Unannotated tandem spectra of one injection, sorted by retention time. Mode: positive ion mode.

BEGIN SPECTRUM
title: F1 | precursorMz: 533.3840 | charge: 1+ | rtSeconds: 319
mass,norm. int.
89.0598,129
91.8876,32
97.9369,20
133.0860,49
195.1226,66
288.1164,24
339.1582,59
363.3108,517
371.1623,37
408.3696,999
428.7841,23
453.3986,48
465.7416,24
END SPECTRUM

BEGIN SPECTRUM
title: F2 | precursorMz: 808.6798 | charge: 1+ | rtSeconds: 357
mass,norm. int.
97.1010,23
109.1013,112
119.0857,20
125.0962,37
137.0964,28
154.1228,675
170.1178,36
172.1333,999
173.1173,29
326.2336,20
398.3419,29
416.3519,99
434.3636,79
END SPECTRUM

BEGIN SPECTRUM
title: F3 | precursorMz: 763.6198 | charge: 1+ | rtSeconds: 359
mass,norm. int.
93.0701,23
95.0856,36
109.1013,126
119.0859,29
125.0961,24
137.0963,47
154.1228,736
172.1333,999
173.1175,36
398.3434,43
416.3534,79
434.3617,42
END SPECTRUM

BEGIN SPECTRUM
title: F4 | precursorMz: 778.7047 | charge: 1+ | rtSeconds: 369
mass,norm. int.
91.8871,23
109.1012,76
154.1228,498
172.1334,999
398.3431,53
399.3260,31
416.3533,97
418.3694,69
434.3631,163
436.3795,98
END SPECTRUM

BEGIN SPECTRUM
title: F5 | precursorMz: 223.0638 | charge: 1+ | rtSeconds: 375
mass,norm. int.
91.8884,142
111.1231,82
122.0714,90
124.1013,83
136.0868,166
138.1026,113
163.0577,142
163.0991,107
177.1139,257
223.0636,999
END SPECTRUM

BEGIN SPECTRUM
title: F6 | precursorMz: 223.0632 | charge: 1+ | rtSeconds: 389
mass,norm. int.
76.0985,32
91.0574,56
110.0712,37
136.0865,37
163.0565,40
173.0043,32
177.1139,67
207.0331,107
209.0116,120
223.0640,999
END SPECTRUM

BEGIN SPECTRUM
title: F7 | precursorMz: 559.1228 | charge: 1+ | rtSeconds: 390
mass,norm. int.
91.0575,874
91.8878,387
93.0544,279
223.0630,229
224.0643,229
225.0620,749
226.0428,222
226.0632,339
286.0099,275
287.0087,402
288.0081,362
301.0599,351
302.0609,535
303.0597,209
306.0168,190
357.0687,445
358.0684,999
359.0676,629
360.0681,815
374.0994,351
375.0994,234
376.1008,276
490.1957,194
END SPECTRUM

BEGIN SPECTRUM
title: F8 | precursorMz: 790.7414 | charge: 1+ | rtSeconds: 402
mass,norm. int.
182.1542,606
200.1646,999
446.3995,149
464.4109,110
END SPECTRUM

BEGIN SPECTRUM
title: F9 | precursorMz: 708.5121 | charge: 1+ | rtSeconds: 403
mass,norm. int.
91.8885,45
168.1382,21
200.1643,109
327.0769,86
383.1412,286
439.2030,534
495.2666,999
495.3397,39
551.3286,584
554.9931,22
607.2949,36
607.3918,670
663.4544,528
END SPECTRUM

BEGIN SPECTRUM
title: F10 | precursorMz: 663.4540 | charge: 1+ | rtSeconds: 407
mass,norm. int.
147.1176,21
327.0788,237
383.1408,469
439.2043,678
450.3060,21
495.2668,999
495.3399,40
551.3298,470
607.3918,281
647.8212,22
663.4606,59
END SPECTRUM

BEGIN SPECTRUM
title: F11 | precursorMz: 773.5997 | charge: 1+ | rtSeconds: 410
mass,norm. int.
221.1263,130
222.1109,86
234.1105,80
280.1401,129
293.1477,646
306.2028,75
307.1636,134
334.1998,228
335.1967,103
349.2097,271
350.1951,181
377.2401,188
389.2421,131
403.2569,279
417.2736,248
431.2874,74
433.3030,123
444.3455,288
445.3062,61
459.3230,82
473.3355,83
487.3509,77
501.3685,69
502.3737,365
515.3812,383
527.4517,61
529.3981,110
543.4128,111
557.4262,97
571.4462,285
585.4615,147
586.4691,151
587.4780,112
615.4709,999
631.4663,447
727.5989,190
END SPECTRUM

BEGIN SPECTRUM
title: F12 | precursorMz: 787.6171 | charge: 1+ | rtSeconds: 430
mass,norm. int.
91.0577,171
167.0562,73
194.1151,123
235.1418,145
236.1275,116
242.2115,87
248.1266,79
294.1553,135
307.1635,657
321.1787,154
348.2158,241
349.2087,72
363.2262,236
364.2103,214
391.2586,216
403.2558,160
417.2718,298
431.2906,193
447.3197,200
458.3604,261
473.3354,81
501.3694,122
515.3859,82
516.3912,374
529.4005,427
543.4141,124
557.4329,103
571.4448,79
585.4615,282
599.4772,221
600.4858,196
601.4890,247
629.4866,999
645.4836,537
695.9532,77
741.6168,187
END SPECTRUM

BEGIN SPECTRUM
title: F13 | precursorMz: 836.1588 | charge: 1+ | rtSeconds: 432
mass,norm. int.
77.0554,39
91.0575,728
107.0523,51
117.8407,30
149.0450,152
163.0611,36
167.0557,400
181.0709,90
221.0842,51
225.0437,71
239.0955,154
244.9251,33
285.0100,95
296.9268,33
299.0633,169
325.8400,39
342.9998,58
344.9774,265
355.0711,65
357.0127,124
359.0288,540
371.0642,60
382.9639,38
400.9882,46
402.9559,37
415.0373,234
418.9960,373
445.0836,999
460.9514,69
478.9659,43
489.0564,99
530.5284,41
549.0222,84
594.9385,85
683.0018,43
771.0739,45
END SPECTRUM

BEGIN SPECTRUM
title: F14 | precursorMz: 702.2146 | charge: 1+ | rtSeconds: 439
mass,norm. int.
75.0264,29
91.0574,999
93.0367,29
114.0734,25
140.1071,60
149.0451,179
157.1337,66
167.0556,279
223.0639,473
225.0432,409
227.0225,94
239.0953,39
266.9981,32
268.9786,177
281.0515,102
283.0307,74
285.0099,775
297.0829,80
299.0620,859
303.0203,105
324.9864,61
341.0179,74
342.9974,72
344.9762,24
355.0703,959
359.0288,762
371.1016,238
373.0811,102
429.0893,261
445.1207,52
END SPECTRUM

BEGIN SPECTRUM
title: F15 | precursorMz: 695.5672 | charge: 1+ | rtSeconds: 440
mass,norm. int.
128.0428,12
159.1185,12
164.9973,12
180.7862,12
283.0184,13
287.0206,14
399.8246,19
414.2983,157
416.3134,121
695.5709,999
END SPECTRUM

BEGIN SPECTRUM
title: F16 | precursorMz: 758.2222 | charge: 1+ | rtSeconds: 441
mass,norm. int.
91.0575,335
149.0452,208
167.0557,292
221.0851,82
225.0429,195
227.0227,38
239.0953,247
281.0502,133
283.0309,53
285.0091,61
299.0620,999
324.9879,38
341.0182,40
342.9977,40
344.9770,158
355.0702,156
359.0294,396
415.0370,163
418.9928,31
429.0886,122
503.1053,89
END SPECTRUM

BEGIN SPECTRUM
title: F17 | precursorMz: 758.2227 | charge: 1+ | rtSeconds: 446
mass,norm. int.
91.0575,387
149.0451,254
167.0556,338
221.0849,106
225.0434,190
227.0224,40
239.0952,240
268.9787,36
281.0505,120
283.0310,70
285.0101,103
295.1036,28
299.0621,999
299.0971,21
324.9865,34
341.0183,41
342.9981,38
344.9771,156
355.0705,114
359.0289,372
415.0367,122
429.0890,110
503.1047,46
END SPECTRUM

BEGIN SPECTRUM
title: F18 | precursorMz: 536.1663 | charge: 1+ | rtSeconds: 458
mass,norm. int.
91.0575,133
149.0450,213
167.0556,341
221.0848,46
223.0646,53
225.0431,54
239.0960,86
281.0519,156
281.0815,22
283.0310,48
299.0268,30
299.0620,999
299.0978,23
344.9776,165
359.0278,77
415.0378,130
503.1084,48
END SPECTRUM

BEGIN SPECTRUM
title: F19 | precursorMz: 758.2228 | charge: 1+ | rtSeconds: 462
mass,norm. int.
89.0517,28
91.0576,379
91.8858,39
91.8911,37
104.9863,33
149.0452,192
163.1631,32
167.0556,334
196.1700,53
214.1809,73
221.0855,74
225.0437,200
227.0225,42
239.0948,230
281.0524,166
283.0307,41
285.0098,78
299.0621,999
322.2692,32
341.0182,48
342.9995,39
344.9753,127
355.0691,177
359.0291,342
399.6556,35
415.0369,136
429.0898,121
435.7055,29
438.1135,35
453.1694,43
481.8320,38
503.1087,64
635.3079,35
END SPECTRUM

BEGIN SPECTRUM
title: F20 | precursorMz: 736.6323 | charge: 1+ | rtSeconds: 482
mass,norm. int.
210.1855,25
211.1886,13
229.7881,9
251.2175,8
262.9713,10
317.6554,17
317.6872,14
455.3617,209
457.3770,187
736.6331,999
END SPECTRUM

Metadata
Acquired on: Q Exactive
Study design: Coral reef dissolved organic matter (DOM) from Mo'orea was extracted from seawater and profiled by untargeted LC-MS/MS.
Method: Q Exactive LC-MS/MS, PPL extract
Run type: blank
Dataset: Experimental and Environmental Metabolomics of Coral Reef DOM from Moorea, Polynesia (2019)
